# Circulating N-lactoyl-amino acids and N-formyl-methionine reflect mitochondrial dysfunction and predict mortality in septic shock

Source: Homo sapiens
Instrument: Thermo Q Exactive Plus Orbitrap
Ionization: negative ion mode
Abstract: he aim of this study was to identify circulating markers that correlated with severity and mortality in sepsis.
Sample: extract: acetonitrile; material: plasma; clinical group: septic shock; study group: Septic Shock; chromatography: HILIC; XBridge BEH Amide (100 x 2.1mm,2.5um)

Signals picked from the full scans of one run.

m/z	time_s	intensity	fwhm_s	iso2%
116.973	321	2.3e5	7	-
283.030	321	1.9e5	7	-
176.056	321	6.8e4	7	-
227.005	321	5.6e4	5	-
329.109	323	7.6e5	4	-
106.041	323	6.3e4	13	-
102.056	324	7.2e5	5	-
376.907	324	8.1e4	4	-
220.887	324	7.7e4	5	-
311.098	324	6.4e4	6	-
123.056	324	3.9e4	5	-
134.047	324	3.8e4	5	-
272.098	325	4.8e5	7	-
94.981	325	3.4e5	13	-
84.009	325	2.4e5	5	-
127.051	325	1.2e5	5	-
282.120	325	1.2e5	5	-
92.975	325	5.6e4	17	-
196.983	325	4.6e4	5	-
72.970	325	4.3e4	5	-
254.891	326	7.2e4	6	-
134.943	326	5.2e4	5	-
187.001	327	7.1e5	12	-
343.074	327	4.8e5	5	-
238.093	327	3.7e5	6	-
156.966	327	2.8e5	14	-
277.033	327	2.6e5	5	-
156.979	327	2.5e5	14	-
200.033	327	2.4e5	6	-
157.011	327	2.3e5	13	-
168.991	327	2.0e5	5	-
435.031	327	1.8e5	8	-
217.012	327	1.7e5	5	-
244.113	327	1.4e5	14	-
181.002	327	1.2e5	10	-
283.053	327	1.0e5	4	-
441.051	327	8.9e4	5	-
197.093	327	8.0e4	7	-
338.969	327	7.4e4	9	-
115.984	327	6.9e4	16	-
336.971	329	6.1e5	8	-
490.857	329	5.4e5	14	36
296.901	329	4.1e5	14	-
238.994	329	3.8e5	12	-
434.948	329	3.6e5	6	-
190.011	329	3.2e5	7	-
160.993	329	2.6e5	12	-
108.013	329	2.4e5	5	-
604.866	329	2.3e5	10	-
532.925	329	1.8e5	7	-
436.906	329	1.7e5	9	-
240.952	329	1.6e5	9	-
294.960	329	1.4e5	6	-
258.964	329	9.3e4	10	-
436.946	329	8.9e4	9	-
412.908	329	7.5e4	10	-
510.885	329	6.9e4	9	-
686.811	330	7.4e5	10	57
335.930	330	7.0e5	10	-
452.902	330	5.8e5	12	28
588.834	330	5.7e5	13	49
550.878	330	5.4e5	10	-
97.977	330	5.2e5	12	-
744.854	330	4.4e5	6	-
454.919	330	4.3e5	6	-
784.788	330	4.0e5	10	54
356.940	330	3.8e5	10	-
354.925	330	3.6e5	12	-
132.947	330	3.5e5	12	-
256.947	330	3.4e5	14	-
338.929	330	3.2e5	10	-
648.855	330	3.1e5	6	-
433.907	330	2.8e5	7	-
160.968	330	2.6e5	15	-
552.896	330	2.5e5	6	-
746.853	330	2.2e5	5	-
337.928	330	2.2e5	10	-
205.989	330	2.2e5	3	-
237.953	330	2.1e5	10	-
552.877	330	2.0e5	6	-
143.970	330	2.0e5	12	-
606.864	330	1.8e5	6	-
650.853	330	1.8e5	10	-
158.069	330	1.7e5	10	-
155.924	330	1.5e5	10	-
842.829	330	1.5e5	7	-
882.765	330	1.5e5	9	-
230.043	330	1.2e5	8	-
293.919	330	1.0e5	13	-
884.761	330	9.0e4	5	-
314.931	330	7.1e4	10	-
356.923	330	7.0e4	12	-
340.928	330	6.7e4	8	-
577.926	331	5.4e5	6	-
582.935	331	4.9e5	7	-
141.974	331	4.5e5	13	-
260.065	331	4.1e5	5	-
678.912	331	4.0e5	6	-
344.969	331	2.5e5	6	-
620.870	331	2.1e5	6	-
579.924	331	1.9e5	6	-
187.109	331	1.7e5	5	-
776.890	331	1.4e5	5	-
295.907	331	1.3e5	14	-
171.006	331	1.3e5	12	-
816.825	331	1.1e5	5	-
386.961	331	1.1e5	6	-
199.038	331	9.9e4	9	-
97.965	331	9.4e4	18	-
326.005	331	9.4e4	7	-
466.985	331	8.7e4	7	-
88.037	331	7.5e4	7	-
130.931	331	4.8e4	15	-
514.995	332	7.0e5	5	-
511.985	332	6.6e5	6	-
277.134	332	6.0e5	10	-
440.948	332	5.8e5	6	-
268.104	332	5.7e5	9	-
191.007	332	5.5e5	6	-
170.043	332	5.0e5	6	-
205.090	332	4.7e5	3	-
175.012	332	4.4e5	6	-
612.972	332	4.3e5	5	-
339.961	332	4.3e5	6	-
92.048	332	4.2e5	6	-
147.017	332	4.0e5	6	-
326.940	332	3.9e5	6	-
169.002	332	3.7e5	6	-
88.044	332	3.7e5	5	-
202.080	332	3.6e5	5	-
419.016	332	3.5e5	3	-
609.962	332	3.4e5	5	-
437.938	332	3.3e5	6	-
244.994	332	3.3e5	6	-
538.925	332	3.1e5	6	-
410.998	332	3.1e5	5	-
157.005	332	2.7e5	13	-
187.997	332	2.6e5	6	-
416.005	332	2.5e5	5	-
144.007	332	2.5e5	6	-
257.055	332	2.4e5	5	-
88.043	332	2.4e5	5	-
285.993	332	2.3e5	6	-
424.917	332	2.2e5	7	-
718.848	332	2.1e5	6	-
222.048	332	2.1e5	6	-
219.051	332	2.1e5	5	-
484.938	332	2.0e5	6	-
442.946	332	2.0e5	6	-
375.008	332	1.8e5	7	-
241.984	332	1.8e5	5	-
190.024	332	1.7e5	6	-
535.915	332	1.7e5	5	-
323.930	332	1.6e5	6	-
522.894	332	1.6e5	6	-
369.008	332	1.5e5	5	-
288.984	332	1.3e5	5	-
582.914	332	1.2e5	5	-
710.949	332	1.2e5	5	-
421.907	332	1.1e5	6	-
270.130	332	8.8e4	7	-
392.938	332	8.2e4	15	-
113.001	332	8.2e4	14	-
426.915	332	7.8e4	8	-
157.055	333	6.5e5	10	-
219.038	333	5.2e5	7	-
170.033	333	4.8e5	7	-
274.124	333	3.0e5	10	-
157.018	333	3.0e5	13	-
172.002	333	1.9e5	8	-
156.963	333	1.7e5	14	-
119.045	333	1.7e5	5	-
88.013	333	1.5e5	7	-
210.029	333	8.9e4	7	-
313.936	333	8.0e4	12	-
263.095	334	7.2e5	5	-
423.994	334	5.0e5	5	-
326.016	334	4.4e5	5	-
112.052	334	3.2e5	10	-
168.018	334	3.2e5	5	-
265.995	334	2.6e5	3	-
262.074	334	1.8e5	5	-
329.035	334	1.8e5	5	-
214.956	334	1.8e5	14	-
171.037	334	1.4e5	5	-
129.092	334	6.0e4	28	-
156.926	336	3.5e5	13	-
394.878	336	3.1e5	14	-
116.978	336	2.6e5	18	-
140.979	336	1.8e5	14	-
156.973	336	1.4e5	15	-
159.973	336	1.1e5	16	-
122.960	336	1.0e5	12	-
205.083	336	9.0e4	5	-
546.824	336	6.3e4	18	-
391.897	336	5.9e4	6	-
276.131	336	5.4e4	7	-
103.022	336	4.7e4	8	-
311.099	337	3.0e5	7	-
201.124	337	2.7e5	5	-
221.031	337	2.3e5	7	-
229.085	337	1.8e5	7	-
196.926	337	1.8e5	9	-
157.059	337	1.6e5	6	-
265.075	337	1.4e5	14	-
296.882	337	1.2e5	11	-
394.859	337	1.0e5	11	-
267.091	337	1.0e5	12	-
215.015	337	7.4e4	6	-
352.868	337	6.6e4	7	-
245.055	338	4.7e5	4	-
252.893	338	3.9e5	11	-
129.019	338	2.8e5	8	-
211.075	338	2.7e5	12	-
72.009	338	2.3e5	6	-
350.870	338	1.9e5	11	-
208.065	338	1.2e5	7	-
448.847	338	1.2e5	19	-
156.001	338	7.9e4	9	-
286.060	338	7.5e4	5	-
120.038	338	5.7e4	8	-
171.139	338	4.4e4	7	-
199.171	338	4.4e4	7	-
183.060	338	3.9e4	6	-
590.812	338	3.7e4	6	-
327.153	339	7.2e5	5	-
173.093	339	6.9e5	6	-
212.160	339	5.3e5	6	-
193.035	339	3.0e5	7	-
318.096	339	3.0e5	6	-
95.986	339	1.7e5	8	-
95.025	339	1.3e5	13	-
256.086	339	1.2e5	6	-
150.023	339	1.0e5	8	-
351.961	339	7.2e4	5	-
106.041	339	6.2e4	7	-
111.009	339	4.4e4	7	-
126.031	339	3.6e4	7	-
156.007	340	6.5e5	5	-
218.007	340	6.3e5	5	-
199.001	340	6.3e5	6	-
174.017	340	5.6e5	5	-
105.019	340	3.0e5	7	-
120.055	340	2.7e5	6	-
203.104	340	2.2e5	5	-
288.213	340	2.0e5	5	-
197.033	340	1.9e5	5	-
72.993	340	1.8e5	8	-
119.048	340	1.7e5	6	-
253.984	340	1.3e5	5	-
231.155	340	1.1e5	5	-
72.970	340	1.1e5	6	-
223.138	340	9.5e4	5	-
214.039	340	9.3e4	5	-
336.914	340	9.0e4	5	-
303.131	340	9.0e4	6	-
283.264	340	8.0e4	32	-
200.981	340	7.9e4	5	-
230.007	340	7.7e4	5	-
293.176	340	6.9e4	8	-
530.792	340	6.7e4	5	-
114.936	340	5.9e4	7	-
287.076	340	5.9e4	5	-
102.064	340	5.5e4	7	-
134.036	340	4.5e4	6	-
116.960	341	4.3e5	9	-
117.019	341	3.8e5	6	-
103.004	341	1.9e5	5	-
432.815	341	9.4e4	6	-
102.028	341	8.6e4	6	-
238.860	341	8.0e4	6	-
133.014	341	4.9e4	6	-
259.091	343	5.0e5	4	-
227.007	343	7.3e4	7	-
209.054	344	6.7e5	3	-
196.983	344	6.3e5	5	-
173.045	344	5.7e5	6	-
116.024	344	3.9e5	3	-
114.018	344	2.8e5	5	-
282.057	345	5.9e5	7	-
198.027	345	5.8e5	5	-
442.993	345	5.5e5	5	-
364.060	345	4.7e5	6	-
508.964	345	3.9e5	5	-
255.057	345	3.8e5	5	-
280.031	345	3.4e5	5	-
524.995	345	3.1e5	8	-
650.053	346	7.3e5	6	-
116.972	346	6.2e5	32	-
648.046	346	5.6e5	5	-
590.967	346	4.9e5	8	-
70.339	346	4.4e5	3	-
362.033	346	4.4e5	6	-
730.050	346	3.6e5	7	-
672.971	346	2.9e5	9	-
337.060	346	2.8e5	7	-
446.064	346	2.6e5	5	-
444.037	346	2.4e5	5	-
510.008	346	1.4e5	5	-
731.013	347	7.3e5	7	-
171.028	347	5.5e5	31	-
305.052	347	4.5e5	30	-
113.993	347	3.6e5	33	-
754.974	347	2.8e5	7	-
836.976	347	1.9e5	10	-
419.064	347	1.8e5	5	-
70.340	348	7.1e5	13	-
155.033	348	4.0e5	33	-
686.018	348	3.8e5	9	-
850.024	348	3.6e5	15	-
897.508	348	2.5e5	31	-
659.002	348	2.4e5	6	-
616.019	348	2.3e5	20	-
289.012	348	2.0e5	18	-
362.982	348	1.8e5	14	-
73.002	348	1.5e5	5	-
780.001	350	7.2e5	10	-
537.017	350	5.5e5	30	-
768.021	350	5.1e5	11	-
79.451	350	3.9e5	16	-
554.041	350	3.3e5	6	-
97.027	350	2.7e5	9	-
429.024	350	2.5e5	32	-
263.020	350	2.2e5	6	-
741.004	350	2.1e5	14	-
494.995	350	1.9e5	7	-
79.450	350	1.8e5	13	-
125.993	350	1.7e5	23	-
823.009	350	1.6e5	8	-
70.451	350	1.5e5	28	-
82.114	350	1.4e5	7	-
809.022	351	4.9e5	7	-
698.501	351	4.3e5	14	-
891.026	351	3.3e5	13	-
780.503	351	3.0e5	14	-
751.483	351	2.7e5	14	-
576.998	351	2.6e5	9	-
118.970	351	2.5e5	14	-
387.285	351	2.3e5	14	-
511.026	351	2.2e5	10	-
374.015	351	1.9e5	13	-
920.547	351	1.8e5	24	-
117.259	351	1.6e5	29	-
401.130	352	6.2e5	5	-
117.019	352	5.4e5	3	-
223.006	352	4.1e5	31	-
903.507	352	1.7e5	9	-
76.257	353	4.4e5	31	-
616.998	353	2.5e5	7	-
495.057	354	6.6e5	6	-
210.050	354	5.6e5	6	-
801.086	354	5.5e5	5	-
743.045	354	3.9e5	5	-
799.047	354	3.1e5	11	-
944.007	354	2.6e5	14	-
838.043	355	3.2e5	15	-
879.545	355	2.0e5	13	-
258.047	356	3.9e5	8	-
141.934	356	3.6e5	15	-
422.054	356	3.5e5	9	-
221.067	356	1.9e5	13	-
318.069	358	5.3e5	10	-
176.044	358	3.5e5	9	-
155.066	358	2.9e5	9	-
599.064	359	7.7e5	6	-
268.042	359	7.3e5	7	-
141.031	359	7.3e5	26	-
432.048	359	6.4e5	7	-
211.030	359	5.4e5	6	-
681.067	359	4.0e5	8	-
293.034	359	3.8e5	7	-
514.050	359	3.6e5	7	-
140.108	359	3.3e5	24	-
920.047	359	3.0e5	15	-
375.036	359	2.9e5	5	-
715.006	359	1.7e5	9	-
72.009	359	1.5e5	9	-
96.009	359	1.5e5	16	-
482.074	359	1.4e5	9	-
377.055	360	5.2e5	7	-
239.078	360	3.8e5	7	-
172.033	360	3.8e5	5	-
596.054	360	3.1e5	8	-
457.040	360	2.3e5	5	-
763.071	360	2.1e5	7	-
295.052	361	6.6e5	6	-
70.340	361	4.8e5	10	-
459.059	361	3.7e5	7	-
113.036	361	2.4e5	7	-
235.031	361	2.0e5	6	-
329.988	361	1.9e5	18	-
763.964	361	1.5e5	15	-
115.040	361	1.2e5	11	-
174.037	362	2.6e5	22	-
371.015	362	1.4e5	8	-
278.986	362	1.3e5	7	-
193.035	363	2.8e5	5	-
237.069	363	2.3e5	9	-
140.980	363	1.4e5	6	-
222.908	364	3.1e5	30	-
